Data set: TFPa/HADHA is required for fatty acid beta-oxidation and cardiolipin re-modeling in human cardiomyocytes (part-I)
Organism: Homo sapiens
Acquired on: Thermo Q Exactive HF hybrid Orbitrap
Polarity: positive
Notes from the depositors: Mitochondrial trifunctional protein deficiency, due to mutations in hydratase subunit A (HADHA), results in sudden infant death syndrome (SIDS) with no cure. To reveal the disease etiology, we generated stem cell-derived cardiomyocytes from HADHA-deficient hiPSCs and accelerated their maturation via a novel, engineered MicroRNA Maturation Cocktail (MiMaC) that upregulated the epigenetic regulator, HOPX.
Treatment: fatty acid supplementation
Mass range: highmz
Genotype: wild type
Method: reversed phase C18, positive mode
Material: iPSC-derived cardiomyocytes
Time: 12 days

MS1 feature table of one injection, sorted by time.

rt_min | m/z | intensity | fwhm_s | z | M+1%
6.55 | 1563.2141 | 2.1e5 | 6 | 1 | 96
6.55 | 1643.2951 | 1.3e5 | 5 | - | -
6.55 | 1678.3164 | 1.2e5 | 4 | - | -
6.55 | 1598.2108 | 1.2e5 | 3 | - | -
6.55 | 1580.7754 | 1.2e5 | 4 | - | -
6.55 | 1620.7929 | 9.9e4 | 4 | - | -
6.55 | 1273.4926 | 9.0e4 | 5 | - | -
6.55 | 1959.5522 | 8.3e4 | 4 | 2 | 125
6.55 | 1614.7647 | 8.0e4 | 3 | 1 | 116
6.55 | 1626.6050 | 6.7e4 | 3 | 1 | 110
6.55 | 1235.9672 | 6.6e4 | 4 | - | -
6.55 | 1555.1747 | 6.6e4 | 4 | 1 | 79
6.55 | 1267.9731 | 6.1e4 | 4 | 2 | 156
6.55 | 1238.9926 | 5.9e4 | 3 | 2 | 101
6.55 | 1227.4094 | 4.3e4 | 6 | - | -
6.55 | 1951.4986 | 3.8e4 | 4 | - | -
6.55 | 1263.9894 | 7.1e4 | 3 | - | -
6.55 | 1284.9970 | 6.6e4 | 5 | - | -
6.56 | 1620.2971 | 2.4e5 | 4 | 1 | 63
6.56 | 1627.7870 | 1.7e5 | 4 | - | -
6.56 | 1993.5812 | 1.2e5 | 3 | - | -
6.56 | 1586.7415 | 1.1e5 | 4 | - | -
6.56 | 1706.3092 | 1.1e5 | 5 | - | -
6.56 | 1988.1099 | 1.0e5 | 3 | 1 | 64
6.56 | 1591.7714 | 9.9e4 | 2 | - | -
6.56 | 1653.7989 | 9.6e4 | 4 | 2 | 150
6.56 | 1244.5180 | 8.7e4 | 4 | - | -
6.56 | 1614.7887 | 7.6e4 | 2 | - | -
6.56 | 1357.8948 | 6.3e4 | 5 | 1 | 94
6.56 | 1493.2335 | 6.2e4 | 3 | 1 | 93
6.56 | 1968.5480 | 6.0e4 | 3 | 1 | 105
6.56 | 1992.0541 | 5.6e4 | 3 | 1 | 176
6.56 | 1548.2520 | 5.3e4 | 4 | - | -
6.56 | 1646.2689 | 5.2e4 | 3 | - | -
6.56 | 1686.2810 | 5.2e4 | 2 | - | -
6.56 | 1660.7682 | 4.4e4 | 4 | 2 | 164
6.56 | 1250.4849 | 3.9e4 | 2 | - | -
6.57 | 1592.2616 | 3.6e5 | 5 | 1 | 116
6.57 | 1628.7971 | 3.6e5 | 3 | 1 | 49
6.57 | 1215.9903 | 3.4e5 | 3 | 2 | 146
